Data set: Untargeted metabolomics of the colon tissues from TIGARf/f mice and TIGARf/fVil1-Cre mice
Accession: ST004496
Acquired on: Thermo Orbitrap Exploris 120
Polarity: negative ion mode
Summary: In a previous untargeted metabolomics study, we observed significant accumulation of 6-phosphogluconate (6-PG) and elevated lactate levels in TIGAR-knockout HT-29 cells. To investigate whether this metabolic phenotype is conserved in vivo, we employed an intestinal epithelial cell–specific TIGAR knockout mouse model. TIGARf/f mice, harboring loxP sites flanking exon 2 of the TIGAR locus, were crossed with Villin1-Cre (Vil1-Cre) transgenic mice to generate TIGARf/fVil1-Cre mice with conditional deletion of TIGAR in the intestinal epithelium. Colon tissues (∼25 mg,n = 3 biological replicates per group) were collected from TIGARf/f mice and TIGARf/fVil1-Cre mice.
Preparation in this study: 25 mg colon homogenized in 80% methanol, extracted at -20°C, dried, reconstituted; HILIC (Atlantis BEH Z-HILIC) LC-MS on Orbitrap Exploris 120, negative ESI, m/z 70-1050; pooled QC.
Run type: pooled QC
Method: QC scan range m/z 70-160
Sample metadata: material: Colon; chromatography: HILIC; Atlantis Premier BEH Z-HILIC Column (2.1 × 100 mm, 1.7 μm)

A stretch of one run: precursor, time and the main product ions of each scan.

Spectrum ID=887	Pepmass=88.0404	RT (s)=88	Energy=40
88.040   100.0

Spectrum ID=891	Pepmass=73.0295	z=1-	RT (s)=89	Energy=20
55.545   95.9;
57.993   100.0

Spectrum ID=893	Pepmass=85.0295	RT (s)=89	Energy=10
57.994   37.6;
85.030   100.0

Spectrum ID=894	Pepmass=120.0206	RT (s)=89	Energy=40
61.988   36.0;
66.010   12.8;
93.021   100.0

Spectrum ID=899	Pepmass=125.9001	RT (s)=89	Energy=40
55.030   13.7;
125.900   100.0

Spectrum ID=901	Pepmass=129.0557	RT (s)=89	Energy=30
56.440   88.9;
73.654   100.0;
126.308   94.0

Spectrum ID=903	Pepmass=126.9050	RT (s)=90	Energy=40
59.014   5.1;
61.988   1.6;
93.971   1.4;
126.905   100.0

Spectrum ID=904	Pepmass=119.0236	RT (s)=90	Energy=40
60.975   9.1;
61.988   30.3;
66.010   100.0;
76.970   71.4;
92.013   24.9;
93.021   36.6;
94.981   24.4;
101.007   10.1;
103.914   8.1;
117.002   9.0

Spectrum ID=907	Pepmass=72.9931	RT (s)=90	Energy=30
53.879   25.7;
55.560   23.9;
72.993   100.0

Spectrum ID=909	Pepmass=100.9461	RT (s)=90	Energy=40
63.769   9.9;
73.985   7.2;
100.946   100.0

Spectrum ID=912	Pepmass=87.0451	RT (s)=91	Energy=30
54.190   25.9;
87.045   100.0

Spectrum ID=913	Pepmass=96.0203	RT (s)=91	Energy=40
96.009   18.8;
96.020   100.0;
96.106   2.3

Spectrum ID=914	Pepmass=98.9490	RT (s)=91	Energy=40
59.014   10.9;
72.867   3.0;
81.370   2.9;
93.409   2.9;
98.949   100.0

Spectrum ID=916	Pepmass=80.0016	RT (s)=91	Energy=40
59.900   18.5;
59.966   21.5;
65.091   19.3;
80.001   100.0

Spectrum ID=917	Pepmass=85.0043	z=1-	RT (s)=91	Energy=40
52.886   100.0;
77.558   94.3

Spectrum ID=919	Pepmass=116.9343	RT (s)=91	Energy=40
90.010   22.6;
99.926   100.0;
109.140   6.6

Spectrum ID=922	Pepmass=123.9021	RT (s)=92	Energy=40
79.957   18.7;
123.902   100.0

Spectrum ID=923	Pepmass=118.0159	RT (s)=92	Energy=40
64.006   5.5;
65.042   4.2;
79.010   4.6;
90.010   38.0;
118.016   100.0

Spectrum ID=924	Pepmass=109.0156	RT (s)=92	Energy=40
66.010   15.0;
81.126   5.8;
109.015   100.0

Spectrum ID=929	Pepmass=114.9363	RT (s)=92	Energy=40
114.936   100.0;
115.077   7.1

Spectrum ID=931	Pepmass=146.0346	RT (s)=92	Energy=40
61.988   100.0;
66.010   8.0;
112.058   2.0;
118.016   2.3;
141.022   1.5

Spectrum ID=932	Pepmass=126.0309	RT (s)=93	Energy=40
55.030   18.8;
126.031   100.0

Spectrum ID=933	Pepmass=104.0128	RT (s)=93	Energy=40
82.607   5.0;
104.013   100.0

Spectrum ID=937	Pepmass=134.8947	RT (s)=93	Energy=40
66.010   100.0;
92.026   25.8;
93.021   44.9;
108.032   63.9;
112.144   5.9;
134.895   73.4

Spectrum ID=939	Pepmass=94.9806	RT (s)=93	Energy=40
76.970   100.0;
94.981   84.1

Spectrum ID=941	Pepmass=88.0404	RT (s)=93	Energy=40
52.305   4.7;
52.835   4.9;
67.829   4.3;
78.634   4.7;
88.040   100.0

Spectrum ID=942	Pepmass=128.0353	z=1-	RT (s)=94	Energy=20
99.994   7.7;
125.090   3.2;
128.035   100.0

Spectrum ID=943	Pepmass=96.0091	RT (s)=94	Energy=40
55.303   9.7;
75.452   11.5;
96.009   100.0

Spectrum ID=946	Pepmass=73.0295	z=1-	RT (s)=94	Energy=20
51.357   100.0

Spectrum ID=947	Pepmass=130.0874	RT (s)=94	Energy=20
57.613   8.6;
57.836   8.4;
61.989   42.8;
86.232   10.6;
87.832   8.9;
130.087   100.0
